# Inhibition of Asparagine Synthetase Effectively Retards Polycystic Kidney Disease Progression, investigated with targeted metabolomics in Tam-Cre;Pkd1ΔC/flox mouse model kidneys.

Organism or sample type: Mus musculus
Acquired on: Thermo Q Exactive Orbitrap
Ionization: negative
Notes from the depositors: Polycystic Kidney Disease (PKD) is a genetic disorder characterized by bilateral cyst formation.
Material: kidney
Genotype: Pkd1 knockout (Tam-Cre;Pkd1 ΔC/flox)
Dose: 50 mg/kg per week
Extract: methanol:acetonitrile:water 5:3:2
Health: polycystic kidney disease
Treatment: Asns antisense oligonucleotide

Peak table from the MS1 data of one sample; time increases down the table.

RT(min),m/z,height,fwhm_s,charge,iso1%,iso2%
0.59,258.038,1.8e5,2,-,-,-
0.59,293.028,1.8e5,1,-,-,-
0.59,154.928,1.7e5,2,-,-,-
0.59,367.065,1.7e5,2,-,-,-
0.59,243.027,1.7e5,2,-,-,-
0.59,237.942,1.6e5,2,-,-,-
0.59,209.013,1.5e5,2,-,-,-
0.59,314.906,1.3e5,1,-,-,-
0.59,233.078,1.3e5,2,-,-,-
0.59,145.051,1.2e5,4,-,-,-
0.59,366.960,1.2e5,1,-,-,-
0.59,216.928,1.1e5,2,-,-,-
0.59,382.100,1.1e5,2,-,-,-
0.59,495.042,1.0e5,2,-,-,-
0.59,189.989,1.0e5,1,-,-,-
0.59,572.080,9.0e4,2,-,-,-
0.59,365.049,9.0e4,2,-,-,-
0.59,204.034,8.5e4,3,-,-,-
0.59,168.991,8.1e4,1,-,-,-
0.59,162.049,7.7e4,3,-,-,-
0.59,309.047,7.2e4,1,-,-,-
0.59,358.086,7.0e4,2,-,-,-
0.59,381.013,6.6e4,1,-,-,-
0.59,110.985,5.3e5,2,-,-,-
0.59,421.005,4.9e5,2,-,-,-
0.59,196.895,3.9e5,2,-,-,-
0.59,267.072,2.9e5,1,-,-,-
0.59,399.095,2.8e5,1,-,-,-
0.59,155.002,2.4e5,1,-,-,-
0.59,248.023,2.0e5,2,-,-,-
0.59,241.012,1.8e5,2,-,-,-
0.59,384.037,1.7e5,1,-,-,-
0.59,162.041,1.6e5,1,-,-,-
0.59,208.962,1.5e5,1,-,-,-
0.59,239.034,1.4e5,2,-,-,-
0.59,274.104,1.4e5,2,-,-,-
0.59,253.050,1.2e5,2,-,-,-
0.59,325.078,1.2e5,2,-,-,-
0.59,98.974,1.1e5,2,-,-,-
0.59,260.089,8.8e4,3,-,-,-
0.59,297.005,8.6e4,1,-,-,-
0.59,167.834,8.4e4,1,-,-,-
0.59,815.305,6.7e4,1,-,-,-
0.60,165.837,4.5e5,2,-,-,-
0.60,387.117,4.0e5,2,-,-,-
0.60,231.992,3.9e5,2,-,-,-
0.60,176.056,3.2e5,2,-,-,-
0.60,321.050,3.2e5,1,-,-,-
0.60,142.999,2.3e5,2,-,-,-
0.60,766.107,2.3e5,1,-,-,-
0.60,460.028,2.3e5,2,-,-,-
0.60,427.089,2.2e5,2,-,-,-
0.60,228.994,2.1e5,1,-,-,-
0.60,114.020,1.8e5,2,-,-,-
0.60,371.083,1.7e5,2,-,-,-
0.60,242.034,1.6e5,1,-,-,-
0.60,164.838,1.5e5,2,-,-,-
0.60,223.927,1.5e5,3,-,-,-
0.60,318.077,1.2e5,2,-,-,-
0.60,282.065,1.2e5,2,-,-,-
0.60,185.057,1.1e5,2,-,-,-
0.60,206.002,8.9e4,2,-,-,-
0.60,212.023,7.5e4,1,-,-,-
0.60,256.949,6.3e5,1,-,-,-
0.60,103.015,6.3e5,2,-,-,-
0.60,208.986,6.2e5,2,-,-,-
0.60,163.061,5.9e5,1,-,-,-
0.60,164.840,5.7e5,1,-,-,-
0.60,211.001,5.1e5,1,-,-,-
0.60,137.892,4.7e5,2,-,-,-
0.60,162.843,4.7e5,1,-,-,-
0.60,71.014,4.3e5,2,-,-,-
0.60,163.840,4.1e5,2,-,-,-
0.60,152.996,3.7e5,2,-,-,-
0.60,365.018,3.6e5,1,-,-,-
0.60,153.869,3.3e5,2,-,-,-
0.60,244.988,3.1e5,1,-,-,-
0.60,329.112,2.8e5,2,-,-,-
0.60,174.017,2.7e5,1,-,-,-
0.60,155.866,2.6e5,2,-,-,-
0.60,99.009,2.6e5,4,-,-,-
0.60,155.002,2.3e5,1,-,-,-
0.60,113.024,2.3e5,2,-,-,-
0.60,210.983,2.3e5,1,-,-,-
0.60,105.019,2.3e5,2,-,-,-
0.60,249.055,2.2e5,2,-,-,-
0.60,92.928,2.1e5,2,-,-,-
0.60,233.047,1.9e5,1,-,-,-
0.60,159.066,1.8e5,2,-,-,-
0.60,178.844,1.7e5,2,-,-,-
0.60,163.025,1.6e5,2,-,-,-
0.60,94.925,1.6e5,2,-,-,-
0.60,112.040,1.6e5,2,-,-,-
0.60,273.043,1.6e5,2,-,-,-
0.60,292.072,1.4e5,1,-,-,-
0.60,158.046,1.4e5,2,-,-,-
0.60,112.988,1.4e5,1,-,-,-
0.60,155.046,1.4e5,2,-,-,-
0.60,628.119,1.2e5,2,-,-,-
0.60,98.967,1.2e5,4,-,-,-
